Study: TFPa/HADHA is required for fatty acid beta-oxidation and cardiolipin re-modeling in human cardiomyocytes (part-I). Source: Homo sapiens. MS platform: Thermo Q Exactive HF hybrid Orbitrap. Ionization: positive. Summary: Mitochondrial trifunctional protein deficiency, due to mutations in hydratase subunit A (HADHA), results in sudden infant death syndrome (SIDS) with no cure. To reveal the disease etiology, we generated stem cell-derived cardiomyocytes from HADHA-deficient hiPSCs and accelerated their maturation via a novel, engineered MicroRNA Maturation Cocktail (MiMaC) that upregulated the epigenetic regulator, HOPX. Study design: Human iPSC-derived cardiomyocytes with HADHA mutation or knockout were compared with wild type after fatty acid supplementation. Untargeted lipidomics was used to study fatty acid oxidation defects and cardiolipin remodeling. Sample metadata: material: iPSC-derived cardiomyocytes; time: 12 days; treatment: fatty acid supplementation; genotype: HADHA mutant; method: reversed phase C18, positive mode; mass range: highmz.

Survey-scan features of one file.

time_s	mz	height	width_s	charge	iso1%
293	1555.0889	3.1e5	5	-	-
293	1514.6086	2.8e5	4	-	-
294	1535.1359	3.7e5	3	-	-
294	1452.0986	3.1e5	1	-	-
294	1943.3981	2.9e5	4	-	-
295	1987.3911	4.7e5	2	2	179
295	1989.3877	4.6e5	4	-	-
295	1973.3834	4.5e5	7	2	133
295	1960.3812	4.4e5	5	1	134
295	1958.8856	4.4e5	2	-	-
295	1588.6182	4.3e5	5	1	79
295	1539.6130	4.1e5	5	1	67
295	1923.8735	4.1e5	5	1	93
295	1537.0700	3.8e5	3	-	-
295	1981.9019	3.6e5	4	-	-
295	1968.4033	3.3e5	4	-	-
295	1985.8778	2.2e5	8	-	-
295	1579.6099	2.1e5	5	-	-
295	1959.3917	2.1e5	7	-	-
295	1591.6138	1.9e5	7	-	-
295	1970.8851	1.4e5	4	-	-
295	1945.4082	1.8e5	2	-	-
296	1529.1339	4.2e5	10	-	-
296	1967.9027	3.2e5	4	1	92
296	1567.5955	2.9e5	6	-	-
296	1461.1318	2.6e5	6	-	-
296	1502.1055	2.5e5	3	-	-
296	1602.6394	1.3e5	3	-	-
296	1577.6276	4.6e5	6	-	-
296	1957.3963	3.8e5	2	-	-
296	1946.9042	2.2e5	2	-	-
297	1576.1126	5.0e5	4	-	-
297	1563.6211	4.7e5	3	-	-
297	1527.6126	4.5e5	4	-	-
297	1930.8840	2.9e5	5	1	76
297	1951.3719	2.7e5	5	-	-
297	1988.3916	2.6e5	3	-	-
297	1941.8786	2.4e5	4	1	154
297	1954.3923	1.9e5	7	-	-
297	1631.1233	1.8e5	3	-	-
297	1516.4205	4.4e5	3	-	-
297	1538.6101	3.5e5	3	-	-
297	1969.9007	2.9e5	5	-	-
297	1933.8779	2.7e5	7	1	85
297	1939.3726	2.7e5	7	-	-
297	1543.5880	2.6e5	4	-	-
297	1951.8857	2.6e5	4	-	-
297	1925.8730	2.4e5	6	-	-
297	1935.3706	2.4e5	3	1	88
297	1977.3820	2.3e5	5	-	-
298	1565.6196	4.1e5	3	-	-
298	1957.8806	2.5e5	4	-	-
298	1947.8719	2.3e5	5	-	-
298	1615.6068	2.2e5	3	-	-
298	1590.6315	2.2e5	6	-	-
298	1966.3588	2.0e5	3	-	-
298	1970.3756	1.8e5	3	-	-
298	1581.5990	1.8e5	6	-	-
298	1909.3706	1.0e5	5	-	-
298	1586.0986	9.7e4	3	-	-
298	1542.3715	3.8e5	4	-	-
298	1556.6003	2.8e5	5	-	-
298	1554.6143	2.4e5	4	-	-
298	1941.3698	2.2e5	7	1	104
298	1952.8645	2.1e5	5	-	-
298	1489.1657	2.0e5	4	-	-
299	1542.5859	2.0e5	7	-	-
299	1901.8549	9.2e4	3	1	157
300	1542.2538	4.6e5	4	1	42
300	1926.8721	2.0e5	5	2	124
300	1916.3561	1.9e5	4	1	109
300	1953.8618	1.9e5	4	1	92
300	1915.8588	1.7e5	2	1	109
300	1582.6008	1.5e5	3	1	103
300	1488.0395	1.4e5	2	-	-
300	1901.3420	1.3e5	8	-	-
300	1950.3630	1.2e5	4	-	-
300	1606.5980	1.2e5	6	-	-
300	1931.8491	1.1e5	5	-	-
300	1975.8583	1.1e5	2	-	-
300	1892.8342	1.0e5	2	-	-
300	1568.3920	4.5e5	3	1	91
300	1560.1254	4.4e5	2	-	-
300	1430.0214	4.4e5	4	1	97
300	1580.1563	4.4e5	2	1	81
300	1615.1418	3.9e5	10	-	-
300	1534.1061	3.7e5	5	-	-
300	1494.0434	3.2e5	3	1	128
300	1624.1317	3.2e5	6	-	-
300	1555.6037	2.8e5	8	-	-
300	1938.3737	2.7e5	3	-	-
300	1569.6036	2.6e5	3	-	-
300	1641.1627	2.4e5	3	-	-
300	1559.5866	2.3e5	4	-	-
300	1952.3836	2.3e5	4	1	67
300	1940.3644	2.1e5	5	-	-
300	1940.8605	2.1e5	5	-	-
300	1557.6001	1.8e5	5	1	79
300	1934.8427	1.8e5	5	-	-
300	1440.0961	1.7e5	3	1	89
300	1959.8636	1.7e5	4	1	84
300	1929.3501	1.6e5	9	2	116
300	1974.3568	1.5e5	5	-	-
300	1912.3501	1.4e5	3	-	-
300	1545.5889	1.3e5	3	1	108
300	1904.3356	1.3e5	3	1	123
300	1972.8788	1.3e5	4	-	-
300	1920.8412	1.3e5	6	-	-
300	1964.8665	1.3e5	3	2	153
300	1210.8538	1.2e5	2	-	-
300	1533.5717	1.2e5	5	1	55
300	1639.1079	1.2e5	3	-	-
300	1520.5664	6.9e4	3	-	-
300	1595.5998	6.4e4	5	-	-
300	1890.8584	4.7e4	3	-	-
300	1549.5875	4.2e4	3	-	-
301	1617.5814	3.8e4	4	-	-
301	1620.5900	3.8e4	3	-	-
302	1629.0922	5.0e5	4	1	86
302	1497.0637	2.3e5	4	-	-
302	1695.1312	1.4e5	4	1	97
302	1470.0472	9.7e4	3	-	-
302	1436.0703	8.0e4	3	-	-
302	1973.3379	7.6e4	4	-	-
302	1978.3685	7.1e4	5	-	-
302	1673.1578	2.9e5	6	1	135
302	1510.0670	2.5e5	5	-	-
302	1652.0875	1.9e5	3	1	113
302	1981.8411	1.3e5	2	-	-
302	1406.0167	9.8e4	3	1	87
303	1677.0950	3.8e5	4	1	115
303	1562.1095	2.4e5	4	-	-
303	1701.0963	2.0e5	3	1	91
303	1649.1452	1.9e5	4	1	40
303	1451.1128	1.5e5	3	-	-
303	1550.5668	1.5e5	4	1	82
303	1941.8417	1.5e5	5	-	-
303	1922.3464	1.4e5	7	-	-
303	1969.3628	1.4e5	8	-	-
303	1945.3370	1.2e5	2	2	119
303	1980.3494	1.1e5	4	-	-
303	1979.8519	1.1e5	2	-	-
303	1908.8350	1.0e5	5	-	-
303	1598.5819	9.1e4	3	-	-
303	1704.1202	6.9e4	2	-	-
303	1995.3337	6.1e4	5	-	-
303	1955.3592	1.3e5	7	2	128
303	1987.8466	8.5e4	3	-	-
303	1439.0245	8.2e4	5	-	-
304	1548.5897	1.5e5	5	-	-
304	1918.8540	1.5e5	6	-	-
304	1297.8317	1.3e5	3	1	74
304	1915.3401	1.2e5	4	-	-
304	1940.3446	1.1e5	5	-	-
304	1917.3381	9.6e4	5	-	-
304	1974.8510	9.5e4	6	-	-
304	1540.5793	7.4e4	4	-	-
304	1927.3451	2.3e5	5	1	66
304	1926.8483	2.1e5	4	1	88
304	1532.3096	2.0e5	4	1	109
304	1938.8523	1.7e5	4	-	-
304	1960.3651	1.7e5	6	-	-
304	1923.3569	1.7e5	4	-	-
304	1956.8637	1.6e5	5	1	84
304	1968.3557	1.5e5	8	-	-
304	1931.8705	1.4e5	6	1	157
304	1958.3390	1.3e5	6	1	113
304	1925.3469	1.3e5	3	-	-
304	1931.3563	1.2e5	6	1	127
304	1460.1186	1.2e5	2	-	-
304	1969.8522	1.2e5	4	-	-
304	1552.5930	1.1e5	4	-	-
304	1574.5805	9.7e4	6	-	-
305	1505.0386	3.9e5	5	-	-
305	1947.8544	2.7e5	5	1	70
305	1948.3503	2.3e5	4	1	84
305	1565.5687	2.0e5	2	-	-
305	1477.1341	1.9e5	5	-	-
305	1944.8720	1.9e5	5	-	-
305	1554.5686	1.9e5	5	1	69
305	1550.3711	1.8e5	3	-	-
305	1563.5824	1.7e5	5	-	-
305	1942.3532	1.7e5	3	1	109
305	1921.8431	1.6e5	3	-	-
305	1921.3488	1.4e5	3	-	-
305	1532.3617	1.4e5	3	1	94
305	1561.6063	1.4e5	3	-	-
305	1638.0962	1.3e5	8	-	-
305	1576.5830	1.3e5	5	1	60
305	1967.8549	1.3e5	5	-	-
305	1911.8419	1.3e5	5	1	117
305	1961.8457	1.2e5	4	-	-
305	1961.3405	1.2e5	4	1	97
305	1923.8639	1.2e5	4	-	-
305	1970.3453	1.1e5	4	1	61
305	1909.3322	1.1e5	6	1	93
305	1988.3421	1.0e5	4	1	69
305	1567.5773	9.9e4	4	1	120
305	1915.8492	9.5e4	3	-	-
305	1543.5821	9.2e4	3	-	-
